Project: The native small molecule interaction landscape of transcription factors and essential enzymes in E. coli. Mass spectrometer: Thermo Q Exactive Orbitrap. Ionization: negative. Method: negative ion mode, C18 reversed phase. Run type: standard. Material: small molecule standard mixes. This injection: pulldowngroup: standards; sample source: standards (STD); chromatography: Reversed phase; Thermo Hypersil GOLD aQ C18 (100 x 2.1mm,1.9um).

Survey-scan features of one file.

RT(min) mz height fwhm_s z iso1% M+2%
0.55 582.823 1.2e5 11 - - -
0.55 414.888 1.1e5 14 - - -
0.55 554.828 9.9e4 11 - - -
0.55 466.855 9.5e4 12 - - -
0.55 298.935 8.8e4 11 - - -
0.55 312.925 8.7e4 14 - - -
0.56 252.945 1.4e6 15 1 4 14
0.56 348.915 4.4e5 14 1 14 25
0.56 414.875 3.9e5 15 1 8 25
0.56 410.898 3.7e5 15 1 8 14
0.56 180.899 2.9e5 22 - - -
0.56 170.870 2.7e5 29 - - -
0.56 364.893 2.2e5 12 - - -
0.56 470.877 1.7e5 10 - - -
0.56 224.950 1.5e5 17 - - -
0.56 544.834 1.4e5 12 - - -
0.56 482.828 1.3e5 14 - - -
0.56 266.961 1.1e5 21 - - -
0.56 398.897 1.0e5 15 1 21 -
0.56 182.896 9.6e4 21 - - -
0.56 536.830 8.9e4 16 - - -
0.56 196.955 8.0e4 15 - - -
0.58 206.972 6.5e6 13 1 4 1
0.58 162.982 3.6e5 13 - - -
0.58 478.873 2.1e5 13 1 20 31
0.58 400.885 1.8e5 13 - - -
0.58 192.992 1.6e5 12 - - -
0.58 442.870 1.4e5 15 - - -
0.58 196.943 1.4e5 18 - - -
0.58 356.892 1.1e5 17 - - -
0.58 286.913 9.2e4 36 - - -
0.58 496.846 8.7e4 12 - - -
0.60 178.977 1.1e7 20 1 3 6
0.60 280.940 7.5e5 15 - - -
0.60 222.984 5.5e5 19 - - -
0.60 238.956 4.9e5 16 - - -
0.60 368.914 3.0e5 13 1 8 8
0.60 266.952 1.6e5 15 - - -
0.60 221.988 1.4e5 19 - - -
0.60 466.816 1.3e5 14 1 20 25
0.60 392.887 1.3e5 12 - - -
0.60 164.998 1.2e5 24 - - -
0.60 264.963 1.1e5 12 - - -
0.60 276.896 9.4e4 18 - - -
0.61 256.955 7.5e5 30 - - -
0.61 182.954 7.0e5 32 - - -
0.61 380.865 5.2e5 14 1 8 14
0.61 176.978 4.5e5 25 - - -
0.61 284.917 3.5e5 31 - - -
0.61 454.821 2.5e5 17 - - -
0.61 312.912 2.5e5 16 - - -
0.61 370.868 2.1e5 38 1 11 -
0.61 412.837 2.0e5 15 1 12 -
0.61 230.956 1.9e5 36 - - -
0.61 510.823 1.8e5 13 - - -
0.61 270.929 1.6e5 27 - - -
0.61 428.880 1.1e5 10 - - -
0.61 250.907 1.0e5 24 - - -
0.61 175.982 1.0e5 24 - - -
0.61 268.940 1.0e5 31 - - -
0.61 324.942 8.0e4 14 - - -
0.63 210.949 8.5e5 30 - - -
0.63 266.907 3.7e5 30 - - -
0.63 226.961 2.6e5 32 - - -
0.63 344.884 1.7e5 33 - - -
0.63 238.000 1.7e5 26 - - -
0.63 242.933 1.5e5 26 - - -
0.63 352.870 1.4e5 15 - - -
0.63 440.844 1.3e5 12 - - -
0.63 254.956 8.8e4 28 - - -
0.65 194.989 7.8e5 29 - - -
0.65 268.918 1.1e5 30 - - -
0.65 154.959 9.8e4 28 - - -
0.67 228.960 2.1e6 33 1 2 -
0.67 190.927 6.8e5 28 - - -
0.67 238.996 3.3e5 26 - - -
0.67 193.992 1.9e5 27 - - -
0.67 242.975 1.7e5 28 - - -
0.67 352.905 1.4e5 6 - - -
0.67 160.975 1.2e5 33 - - -
0.67 388.874 1.1e5 5 - - -
0.67 334.939 1.1e5 5 - - -
0.67 482.863 1.0e5 7 - - -
0.67 506.835 9.9e4 6 - - -
0.67 211.001 8.9e4 29 - - -
0.67 308.864 8.9e4 27 - - -
0.68 242.943 3.8e5 6 - - -
0.68 502.860 2.1e5 5 - - -
0.68 372.901 2.0e5 6 - - -
0.68 432.881 1.8e5 6 - - -
0.68 200.965 1.6e5 31 - - -
0.68 320.933 1.5e5 6 - - -
0.68 422.884 1.1e5 6 - - -
0.68 486.882 1.0e5 5 - - -
0.68 392.850 9.6e4 6 - - -
0.68 518.833 8.8e4 6 - - -
0.68 570.846 8.0e4 4 - - -
0.72 229.959 9.9e4 30 - - -
0.73 207.836 9.6e4 29 - - -
0.73 205.839 8.0e4 31 - - -
0.75 249.019 2.6e6 5 1 8 5
0.75 244.998 2.4e6 5 1 8 -
0.75 221.024 9.9e5 5 1 7 11
0.75 374.956 8.7e5 6 1 9 -
0.75 277.014 7.7e5 5 1 8 -
0.75 315.040 6.1e5 5 - - -
0.75 299.002 5.9e5 5 1 5 10
0.75 198.992 5.3e5 5 - - -
0.75 260.970 4.6e5 5 - - -
0.75 390.928 4.3e5 6 1 10 -
0.75 203.013 3.4e5 5 - - -
0.75 229.020 3.0e5 5 - - -
0.75 322.987 2.9e5 6 - - -
0.75 358.978 2.7e5 6 1 18 11
0.75 319.061 2.3e5 5 - - -
0.75 444.997 2.0e5 5 - - -
0.75 350.982 2.0e5 5 - - -
0.75 265.031 1.8e5 5 - - -
0.75 231.009 1.8e5 5 - - -
0.75 183.026 1.5e5 5 - - -
0.75 326.997 1.4e5 5 - - -
0.75 504.913 1.4e5 5 - - -
0.75 310.953 1.4e5 6 - - -
0.75 331.012 1.2e5 4 - - -
0.75 312.985 1.2e5 5 - - -
0.75 170.997 1.1e5 5 - - -
0.75 175.018 1.1e5 5 - - -
0.75 291.066 1.1e5 5 - - -
0.75 293.026 1.0e5 5 - - -
0.75 410.961 1.0e5 6 - - -
0.75 250.941 1.0e5 5 - - -
0.75 336.949 1.0e5 6 - - -
0.75 520.886 9.8e4 5 - - -
0.75 450.907 9.6e4 6 - - -
0.75 242.909 8.9e4 5 - - -
0.75 440.911 8.8e4 7 - - -
0.75 304.977 8.4e4 5 - - -
0.75 216.980 7.9e4 5 - - -
0.77 303.040 4.8e5 5 - - -
0.77 432.997 2.1e5 5 - - -
0.77 307.061 9.1e4 4 - - -
0.77 448.970 8.2e4 4 - - -
0.77 319.012 8.1e4 4 - - -
0.78 232.997 1.6e6 6 1 6 -
0.78 237.019 8.4e5 5 1 7 -
0.78 362.956 6.8e5 6 1 8 -
0.78 209.024 2.9e5 5 - - -
0.78 378.928 2.6e5 6 1 11 -
0.78 248.970 2.5e5 6 - - -
0.78 291.040 2.1e5 4 - - -
0.78 287.002 2.1e5 5 - - -
0.78 217.020 1.9e5 6 - - -
0.78 346.978 1.9e5 6 1 18 -
0.78 265.014 1.8e5 6 - - -
0.78 310.988 1.5e5 6 - - -
0.78 338.982 1.2e5 6 - - -
0.78 492.913 1.1e5 6 - - -
0.78 420.998 9.4e4 5 - - -
0.78 204.980 8.9e4 5 - - -
0.80 508.885 8.7e4 6 - - -
0.85 271.971 9.3e4 31 - - -
0.89 272.967 3.7e5 32 - - -
0.89 240.910 3.6e5 34 - - -
0.89 324.863 3.3e5 39 - - -
0.89 278.942 2.1e5 43 - - -
0.89 300.890 1.1e5 31 - - -
0.92 260.932 2.6e5 37 - - -
0.92 244.972 1.2e5 33 - - -
0.94 306.937 6.1e5 37 - - -
0.94 180.955 1.5e5 34 - - -
0.94 212.915 1.4e5 36 - - -
1.00 160.841 8.1e5 49 - - -
1.00 214.926 9.2e4 39 - - -
1.09 164.835 2.8e5 49 - - -
1.09 251.035 1.3e5 8 1 8 -
1.11 247.013 9.7e5 10 1 8 -
1.11 162.838 8.8e5 49 - - -
1.11 376.971 1.9e5 10 1 11 -
1.11 262.986 1.2e5 9 1 7 10
1.11 231.036 1.1e5 10 1 10 16
1.11 319.071 1.0e5 7 1 14 -
1.11 312.968 9.2e4 9 - - -
1.11 236.984 8.4e4 9 - - -
1.27 197.807 2.5e5 51 - - -
1.27 195.810 2.0e5 50 - - -
1.27 199.804 1.2e5 48 - - -
1.42 248.975 9.9e5 8 1 6 6
1.42 322.994 2.2e5 6 1 8 10
1.42 378.933 1.6e5 8 1 8 6
1.42 232.997 1.2e5 8 1 9 25
1.42 238.946 1.1e5 7 1 6 32
1.46 219.845 1.2e5 54 - - -
1.46 221.842 8.2e4 48 - - -
1.55 207.011 8.1e4 27 1 14 -
1.72 179.070 2.7e5 6 1 10 -
1.87 217.003 1.1e5 6 1 6 -
2.05 283.082 8.4e4 18 1 14 -
2.14 224.938 1.3e5 53 - - -
2.16 276.919 1.8e5 42 1 6 -
2.16 354.897 1.2e5 49 - - -
